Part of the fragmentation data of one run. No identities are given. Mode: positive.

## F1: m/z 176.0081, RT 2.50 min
#ProductMz Int.
146.0062 6
125.0093 10
117.9986 4
117.0005 6
116.0060 25
109.9897 6
104.0137 30
95.9966 7
95.0090 100
87.9973 7
87.9211 4
86.9940 16
86.0047 24
74.9727 4

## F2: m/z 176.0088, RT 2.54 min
#ProductMz Int.
154.8013 5
146.0044 5
126.0107 4
125.0100 9
118.9929 8
116.9956 4
116.0050 46
104.0132 53
96.0045 21
95.0083 100
86.9898 7
86.0043 46
79.0189 3
77.9874 8

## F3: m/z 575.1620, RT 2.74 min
#ProductMz Int.
536.1570 22
441.0952 16
423.0990 17
415.0679 17
397.0572 100
385.0567 15
384.8417 15
373.0616 23
358.1200 15
343.0653 27
327.0394 26
315.0795 48
309.0310 22
293.0279 19

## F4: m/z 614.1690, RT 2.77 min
#ProductMz Int.
536.1567 25
459.0943 32
441.0905 50
423.0818 19
415.0739 16
397.0613 74
373.0617 20
361.0670 16
327.0401 27
315.0819 100
309.0301 22
147.0441 44
133.0508 17
85.0288 18

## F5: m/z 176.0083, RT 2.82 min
#ProductMz Int.
146.0086 11
136.9999 7
134.0203 4
125.0115 19
116.0044 24
107.0011 9
104.0147 67
96.0023 12
95.0094 100
86.9988 16
86.0031 32
85.0340 6
77.9882 8
76.9969 9

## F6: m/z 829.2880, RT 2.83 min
#ProductMz Int.
551.1913 8
499.1532 7
407.1159 4
367.1249 5
341.1055 5
293.1048 7
277.1091 32
259.1022 5
193.0478 4
147.0440 44
132.0517 9
131.0489 100
107.0492 13
103.0552 8

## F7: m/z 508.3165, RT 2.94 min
#ProductMz Int.
395.3585 32
386.7428 35
386.2349 100
301.1434 27
282.1579 53
273.1548 36
262.1243 11
259.0908 15
245.0663 11
209.0262 17
191.0224 44
178.0889 12
173.0096 30
165.1349 12

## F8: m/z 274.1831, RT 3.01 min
#ProductMz Int.
256.1743 6
219.0260 10
211.0982 16
210.1851 100
185.9660 6
177.0418 9
173.0825 6
126.0888 10
116.9678 7
108.0507 11
104.0146 9
90.0333 6
83.0485 8
79.0219 25

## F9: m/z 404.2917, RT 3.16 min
#ProductMz Int.
404.2899 100
226.1532 68
210.1343 22
209.1297 63
161.1333 26
137.1338 34
133.1049 28
125.0715 15
121.1007 49
119.0842 29
109.1013 39
105.0681 16
95.0840 56
83.0850 15

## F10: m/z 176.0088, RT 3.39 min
#ProductMz Int.
146.0081 21
125.0111 15
117.9984 8
116.0062 39
109.9861 4
104.0128 26
102.9572 7
95.9983 11
95.0097 100
87.9981 4
86.9944 16
86.0033 12
76.9947 9
71.0068 5

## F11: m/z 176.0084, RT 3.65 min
#ProductMz Int.
146.0083 31
125.0104 20
116.1487 8
116.0050 45
107.9875 8
105.0137 14
104.0146 15
103.9879 8
100.9812 7
95.0082 100
88.0010 8
86.9925 23
86.0030 58
78.9931 8

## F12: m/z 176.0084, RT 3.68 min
#ProductMz Int.
146.0105 12
125.0121 11
116.0048 17
105.0108 3
104.0146 56
100.9840 3
96.0475 5
96.0022 9
95.0085 100
91.9071 3
87.9094 4
86.9948 18
86.0033 28
77.9878 9

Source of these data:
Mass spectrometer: Maxis II HD Bruker q-TOF
Run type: standard
Material: (2E)-4,6,8-trimethylnona-2,7-dienoic acid
Study: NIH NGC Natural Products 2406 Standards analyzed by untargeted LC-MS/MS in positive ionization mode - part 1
